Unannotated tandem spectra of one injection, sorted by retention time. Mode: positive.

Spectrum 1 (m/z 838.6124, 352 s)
# m/e | I(rel) %
184.0736 | 10
780.5568 | 100
838.6097 | 23

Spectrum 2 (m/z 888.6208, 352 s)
# m/e | I(rel) %
184.0741 | 11
628.5421 | 14
803.5398 | 6
828.5607 | 4
830.5730 | 100

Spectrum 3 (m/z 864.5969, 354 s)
# m/e | I(rel) %
184.0737 | 11
806.5723 | 100

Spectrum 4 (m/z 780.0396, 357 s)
# m/e | I(rel) %
125.0015 | 3
146.9823 | 5
184.0730 | 100
574.4931 | 10
595.4489 | 4
595.4769 | 9
596.4733 | 61
597.4769 | 7
622.4836 | 6
645.4938 | 6
719.4684 | 9
720.4694 | 39
729.5106 | 8
730.5225 | 6
745.4936 | 7
751.5708 | 7
752.5938 | 7
753.5797 | 10
754.5352 | 18
755.5086 | 4
755.5391 | 8
756.0406 | 4
756.5627 | 7
757.5646 | 5
777.0581 | 5
778.0755 | 3
778.5353 | 13
780.0508 | 44

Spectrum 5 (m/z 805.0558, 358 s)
# m/e | I(rel) %
146.9814 | 9
184.0733 | 6
465.2377 | 3
599.5030 | 18
600.5089 | 4
621.4870 | 100
622.4922 | 13
745.4805 | 97
746.4835 | 16
746.5452 | 4
780.5496 | 3
803.5396 | 3
805.0474 | 41

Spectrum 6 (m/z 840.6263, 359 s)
# m/e | I(rel) %
184.0728 | 33
657.4832 | 5
781.4789 | 6
782.5720 | 100

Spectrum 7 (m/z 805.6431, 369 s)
# m/e | I(rel) %
146.9808 | 5
184.0728 | 58
600.5108 | 7
621.4857 | 17
622.4887 | 88
645.4911 | 5
717.5950 | 4
718.5958 | 22
745.4787 | 14
746.4832 | 100
769.4775 | 6
782.5711 | 34

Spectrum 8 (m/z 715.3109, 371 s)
# m/e | I(rel) %
184.0723 | 100
574.4777 | 38
574.4978 | 69
600.5269 | 10

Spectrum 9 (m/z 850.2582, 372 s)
# m/e | I(rel) %
184.0740 | 11
223.0670 | 2
266.9987 | 7
281.0538 | 8
297.0907 | 1
326.9626 | 1
341.0199 | 11
355.0702 | 41
371.1026 | 25
415.0351 | 2
429.0865 | 12
445.1036 | 2
445.1274 | 13
478.3134 | 2
503.1027 | 5
519.1521 | 5
577.1252 | 4
579.5252 | 4
761.4565 | 2
782.5709 | 31
790.5020 | 13
792.5907 | 3
802.0384 | 6
802.0738 | 3
802.5418 | 2
804.5503 | 2
815.2224 | 19
850.2515 | 100

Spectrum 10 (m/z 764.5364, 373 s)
# m/e | I(rel) %
579.5350 | 62
623.5039 | 90
764.5302 | 100

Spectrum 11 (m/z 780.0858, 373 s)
# m/e | I(rel) %
184.0732 | 45
185.0769 | 6
597.4865 | 11
721.4769 | 13
758.5698 | 69
759.5742 | 100
760.5761 | 57

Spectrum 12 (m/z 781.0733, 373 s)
# m/e | I(rel) %
125.0000 | 4
146.9809 | 8
184.0741 | 70
185.0793 | 10
478.3307 | 3
575.5067 | 32
576.5070 | 10
597.4853 | 99
598.4692 | 4
598.4952 | 17
621.4911 | 4
721.4769 | 100
722.4906 | 21
745.4764 | 5
758.5693 | 48
759.5701 | 68
760.5773 | 74
760.6306 | 4
761.5784 | 56
762.5871 | 13
778.0684 | 7

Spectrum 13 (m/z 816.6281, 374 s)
# m/e | I(rel) %
184.0732 | 13
758.5699 | 100
816.6191 | 24

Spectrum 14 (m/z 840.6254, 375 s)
# m/e | I(rel) %
184.0732 | 12
782.5688 | 100
840.6217 | 30

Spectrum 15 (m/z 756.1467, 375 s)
# m/e | I(rel) %
184.0742 | 100
753.5774 | 5
754.5056 | 7

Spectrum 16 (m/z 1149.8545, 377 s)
# m/e | I(rel) %
184.0731 | 12
758.5726 | 100
759.5754 | 63
760.5811 | 7
780.5563 | 15
781.5587 | 22
782.5685 | 55
783.5764 | 24
1149.8419 | 29

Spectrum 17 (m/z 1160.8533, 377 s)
# m/e | I(rel) %
184.0725 | 8
597.4910 | 3
721.4880 | 6
745.4615 | 2
758.5734 | 45
759.5755 | 24
780.5510 | 74
781.5589 | 43
782.5712 | 28
783.5735 | 13
804.5535 | 35
805.5579 | 17
1157.1569 | 3
1160.8419 | 100

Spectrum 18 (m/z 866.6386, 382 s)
# m/e | I(rel) %
184.0734 | 11
808.5871 | 100
866.6372 | 27

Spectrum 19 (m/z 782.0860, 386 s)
# m/e | I(rel) %
184.0730 | 100
598.4890 | 8
722.4803 | 7
758.5676 | 6
759.5811 | 4
780.5546 | 7

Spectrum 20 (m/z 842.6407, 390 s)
# m/e | I(rel) %
184.0730 | 11
659.5037 | 3
783.4973 | 4
784.5867 | 100
842.6328 | 22

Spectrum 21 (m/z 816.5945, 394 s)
# m/e | I(rel) %
184.0730 | 16
757.5117 | 2
758.5710 | 47
816.5936 | 100

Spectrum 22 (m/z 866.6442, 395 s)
# m/e | I(rel) %
184.0727 | 10
808.5869 | 100
866.6396 | 25

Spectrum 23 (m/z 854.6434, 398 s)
# m/e | I(rel) %
184.0729 | 11
796.5875 | 100

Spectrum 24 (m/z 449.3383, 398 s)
# m/e | I(rel) %
59.0628 | 68
350.3426 | 12
449.3426 | 100

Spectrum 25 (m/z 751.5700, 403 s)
# m/e | I(rel) %
184.0714 | 8
361.2747 | 60
362.2805 | 57
364.2610 | 39
365.2676 | 26
387.2906 | 64
388.2949 | 92
390.2765 | 43
391.2807 | 35
484.2776 | 7
485.2846 | 8
511.3088 | 5
609.5286 | 7
610.5264 | 100
733.5405 | 14
749.1499 | 4

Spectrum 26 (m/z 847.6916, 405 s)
# m/e | I(rel) %
184.0733 | 11
760.5872 | 100
834.5985 | 5
847.6852 | 5

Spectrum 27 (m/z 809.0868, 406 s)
# m/e | I(rel) %
146.9828 | 3
184.0734 | 100
185.0780 | 4
504.3463 | 3
506.3663 | 5
599.4958 | 7
625.5203 | 13
673.5064 | 12
674.5154 | 5
749.5134 | 14
749.5460 | 3
760.5859 | 50
761.5883 | 36
782.5659 | 39
783.5471 | 7
783.5797 | 26
784.5643 | 3
786.6058 | 4
787.6092 | 10
788.6063 | 14
797.5049 | 6
798.5306 | 4
806.0526 | 4
809.0880 | 34

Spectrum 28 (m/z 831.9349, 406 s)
# m/e | I(rel) %
184.0731 | 33
185.0754 | 3
810.6000 | 79
811.6061 | 100
812.6083 | 38

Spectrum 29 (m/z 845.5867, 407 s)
# m/e | I(rel) %
184.0736 | 15
673.5211 | 5
758.5736 | 5
762.5867 | 5
786.5971 | 8
787.6022 | 100
797.5107 | 6
833.5872 | 4
834.6054 | 43

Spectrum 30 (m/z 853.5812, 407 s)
# m/e | I(rel) %
184.0627 | 1
184.0747 | 2
283.2648 | 2
284.2724 | 1
447.2825 | 3
506.3589 | 9
547.3105 | 5
550.3334 | 9
550.3560 | 2
651.5228 | 3
711.4241 | 4
794.6022 | 2
795.6024 | 12
795.6281 | 11
811.6208 | 5
813.4722 | 8
832.5616 | 3
833.5780 | 2
834.5991 | 3
837.0510 | 8
853.5777 | 100

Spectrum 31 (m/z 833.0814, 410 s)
# m/e | I(rel) %
146.9818 | 6
184.0726 | 8
341.3082 | 3
627.5317 | 4
649.5197 | 100
650.5202 | 15
773.5129 | 84
774.5178 | 12
810.6010 | 8
811.6064 | 14
812.6018 | 5
813.6292 | 4
833.0859 | 9

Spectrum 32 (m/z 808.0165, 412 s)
# m/e | I(rel) %
184.0732 | 31
185.0769 | 3
786.6006 | 65
787.6050 | 100
788.6107 | 47

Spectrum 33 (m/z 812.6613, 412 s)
# m/e | I(rel) %
125.0006 | 6
184.0737 | 100
185.0768 | 51
186.0785 | 25
810.0170 | 11

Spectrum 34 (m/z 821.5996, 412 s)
# m/e | I(rel) %
184.0736 | 36
185.0776 | 3
627.5375 | 3
649.5207 | 15
773.5156 | 16
786.5981 | 4
787.6060 | 5
808.5889 | 4
809.5870 | 4
810.6029 | 100
811.6137 | 5
812.6175 | 7
813.6212 | 3

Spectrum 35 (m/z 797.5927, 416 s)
# m/e | I(rel) %
184.0734 | 40
625.5188 | 11
628.5406 | 5
749.5121 | 13
786.6027 | 100
787.6105 | 3

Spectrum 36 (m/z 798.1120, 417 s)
# m/e | I(rel) %
184.0735 | 33
502.3324 | 3
625.5179 | 12
626.5267 | 8
749.5119 | 15
750.5167 | 12
786.6039 | 100
787.6065 | 92

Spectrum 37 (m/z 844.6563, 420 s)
# m/e | I(rel) %
184.0737 | 10
786.6056 | 100
844.6594 | 21

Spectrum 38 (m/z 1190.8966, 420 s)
# m/e | I(rel) %
184.0728 | 5
259.1696 | 4
625.5146 | 2
638.4930 | 2
749.5140 | 3
774.6042 | 3
783.5623 | 2
786.6064 | 40
787.6078 | 22
808.5907 | 56
809.5908 | 28
810.6121 | 2
811.6024 | 3
832.5885 | 3
949.5060 | 2
1117.6841 | 2
1117.7230 | 3
1173.7537 | 2
1190.8905 | 100

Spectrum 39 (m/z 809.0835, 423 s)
# m/e | I(rel) %
146.9816 | 12
184.0726 | 28
603.5348 | 25
625.5189 | 93
626.5225 | 12
749.5128 | 100
750.5129 | 16
786.6025 | 9
787.6107 | 8
788.6134 | 8
809.0848 | 19

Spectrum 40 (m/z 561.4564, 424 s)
# m/e | I(rel) %
57.0739 | 2
151.0375 | 1
169.0517 | 1
171.1508 | 2
179.1054 | 1
189.1245 | 1
207.1017 | 11
231.1340 | 5
235.1004 | 1
249.1519 | 3
264.2673 | 4
291.1634 | 10
477.3932 | 10
477.4261 | 2
543.4693 | 1
561.4554 | 100

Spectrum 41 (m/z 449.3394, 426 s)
# m/e | I(rel) %
59.0627 | 41
350.3521 | 12
449.3394 | 100

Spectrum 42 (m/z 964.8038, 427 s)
# m/e | I(rel) %
413.2664 | 19
574.5172 | 100
964.7963 | 56

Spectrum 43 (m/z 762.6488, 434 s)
# m/e | I(rel) %
86.0980 | 4
125.0005 | 10
184.0735 | 100
184.9628 | 5
185.1686 | 3
492.3462 | 4
510.3577 | 7
760.1734 | 16

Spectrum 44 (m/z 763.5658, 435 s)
# m/e | I(rel) %
86.0981 | 3
125.0004 | 7
184.0735 | 100
185.0762 | 43
761.1719 | 12

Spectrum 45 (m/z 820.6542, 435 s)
# m/e | I(rel) %
184.0735 | 20
762.6026 | 100

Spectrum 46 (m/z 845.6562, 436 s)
# m/e | I(rel) %
184.0727 | 17
683.6361 | 7
758.5727 | 7
762.6009 | 92
786.6016 | 5
787.6050 | 100
845.6589 | 61

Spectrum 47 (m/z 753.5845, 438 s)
# m/e | I(rel) %
203.1801 | 7
269.2249 | 5
270.2249 | 4
294.3131 | 6
295.3224 | 6
307.2985 | 6
308.3018 | 5
361.2734 | 100
362.2778 | 95
392.2924 | 72
393.2964 | 69
484.2848 | 6
485.2839 | 7
611.5442 | 6
612.5440 | 66

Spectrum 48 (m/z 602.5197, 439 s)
# m/e | I(rel) %
88.1140 | 53
102.1302 | 2
252.2816 | 4
264.2644 | 20
416.2611 | 6
417.2465 | 9
584.5818 | 16
602.5154 | 100

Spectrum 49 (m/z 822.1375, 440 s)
# m/e | I(rel) %
184.0737 | 11
627.5399 | 6
650.5872 | 11
751.5256 | 13
763.6095 | 15
774.5800 | 19
788.6255 | 4
810.6019 | 100
811.6061 | 8

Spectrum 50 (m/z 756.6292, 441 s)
# m/e | I(rel) %
184.0752 | 9
264.2686 | 12
483.3817 | 4
558.5673 | 7
576.5759 | 31
594.5712 | 3
613.5591 | 7
614.5588 | 8
615.5615 | 100
738.6279 | 59

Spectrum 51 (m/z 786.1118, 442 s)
# m/e | I(rel) %
125.0000 | 3
184.0739 | 100
767.6457 | 4

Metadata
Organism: Rattus norvegicus
Study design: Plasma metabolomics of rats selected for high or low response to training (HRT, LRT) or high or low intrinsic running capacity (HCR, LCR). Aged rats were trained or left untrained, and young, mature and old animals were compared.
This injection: material: plasma; treatment: 8 weeks exercise training; time: 106 week of age; method: RP LC-QTOF; strain: low responder to training (LRT); sex: Female
Study: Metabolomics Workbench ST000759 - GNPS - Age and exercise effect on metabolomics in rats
